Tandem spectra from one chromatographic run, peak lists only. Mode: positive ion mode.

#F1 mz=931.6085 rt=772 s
122.095 = 77
128.108 = 109
326.173 = 70
344.185 = 103
372.182 = 112
390.195 = 157
565.283 = 319
566.289 = 246
567.293 = 145
653.304 = 77
844.574 = 85
869.607 = 136
870.628 = 65
871.631 = 69
927.666 = 64
928.611 = 999
929.615 = 466
931.597 = 282

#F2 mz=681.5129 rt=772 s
139.087 = 55
149.043 = 47
181.163 = 91
182.162 = 41
209.190 = 999
210.192 = 223
211.195 = 56
214.071 = 65
298.239 = 44
325.238 = 223
326.242 = 76
342.024 = 45
584.221 = 57
622.470 = 177
623.472 = 107
643.245 = 43
679.526 = 59
681.504 = 163

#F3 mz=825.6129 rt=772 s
243.140 = 245
269.099 = 307
306.169 = 259
314.140 = 257
316.151 = 497
334.164 = 999
352.177 = 328
477.318 = 721
478.317 = 274
656.420 = 235
658.430 = 302
718.439 = 399
768.536 = 331
770.552 = 735
822.785 = 583
823.541 = 516
823.636 = 243
823.787 = 335

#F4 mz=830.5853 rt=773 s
259.098 = 50
277.107 = 114
288.159 = 89
295.116 = 92
332.150 = 40
334.166 = 181
352.174 = 52
374.156 = 58
658.425 = 78
719.460 = 78
720.471 = 57
768.535 = 48
770.552 = 137
771.563 = 93
826.603 = 41
828.556 = 287
828.807 = 64
830.574 = 999

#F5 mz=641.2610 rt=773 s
213.075 = 140
501.229 = 166
502.234 = 157
503.206 = 78
519.238 = 171
520.244 = 99
537.204 = 999
538.206 = 472
539.200 = 497
540.203 = 94
545.220 = 88
555.215 = 139
556.214 = 153
599.205 = 122
600.201 = 80
601.202 = 95
637.641 = 113
638.650 = 99

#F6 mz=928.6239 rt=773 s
323.108 = 191
326.177 = 328
344.185 = 386
354.171 = 256
372.177 = 312
373.180 = 184
390.189 = 841
391.195 = 276
565.280 = 999
566.285 = 651
567.294 = 267
653.299 = 240
844.587 = 196
868.585 = 497
869.598 = 471
870.606 = 212
871.639 = 229
926.670 = 376

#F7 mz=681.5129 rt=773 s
111.114 = 29
121.105 = 23
139.085 = 32
198.224 = 30
209.189 = 999
210.193 = 169
214.069 = 44
325.237 = 261
326.236 = 51
440.267 = 29
519.240 = 25
581.155 = 41
622.464 = 208
623.474 = 56
659.641 = 35
679.484 = 25
679.680 = 30
681.509 = 85

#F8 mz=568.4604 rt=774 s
105.066 = 92
109.101 = 116
130.161 = 79
147.118 = 95
155.088 = 75
157.098 = 72
173.136 = 91
188.153 = 110
197.134 = 87
311.300 = 74
316.248 = 75
402.811 = 82
411.342 = 91
444.381 = 85
471.343 = 84
551.453 = 121
566.557 = 128
568.453 = 999

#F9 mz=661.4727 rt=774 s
175.147 = 126
205.081 = 159
233.080 = 117
251.092 = 166
269.103 = 412
381.224 = 117
419.196 = 111
478.327 = 104
507.331 = 111
564.265 = 114
658.415 = 105
658.500 = 348
658.629 = 193
659.369 = 118
659.466 = 251
659.505 = 352
659.621 = 159
661.464 = 999

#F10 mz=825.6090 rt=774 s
269.105 = 328
288.158 = 432
316.160 = 282
317.222 = 496
333.201 = 275
334.161 = 538
352.171 = 322
389.201 = 360
417.296 = 253
477.318 = 735
486.352 = 317
487.352 = 250
535.264 = 250
658.433 = 312
770.553 = 320
821.566 = 250
822.781 = 999
823.783 = 618

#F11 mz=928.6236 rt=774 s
323.112 = 102
326.176 = 75
344.184 = 129
372.180 = 110
373.184 = 45
390.192 = 158
565.281 = 244
566.285 = 127
653.294 = 42
696.443 = 42
756.461 = 43
808.568 = 61
809.576 = 58
816.481 = 43
868.588 = 110
869.595 = 73
926.671 = 54
928.611 = 999

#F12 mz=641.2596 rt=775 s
139.082 = 85
197.073 = 139
211.057 = 85
213.079 = 94
383.208 = 103
391.278 = 95
501.217 = 138
512.203 = 90
519.233 = 111
522.173 = 134
537.202 = 999
538.207 = 320
539.202 = 501
555.212 = 129
597.261 = 98
599.211 = 165
638.653 = 105
639.478 = 169

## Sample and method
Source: Cyanobacteria
MS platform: maXis
Preparation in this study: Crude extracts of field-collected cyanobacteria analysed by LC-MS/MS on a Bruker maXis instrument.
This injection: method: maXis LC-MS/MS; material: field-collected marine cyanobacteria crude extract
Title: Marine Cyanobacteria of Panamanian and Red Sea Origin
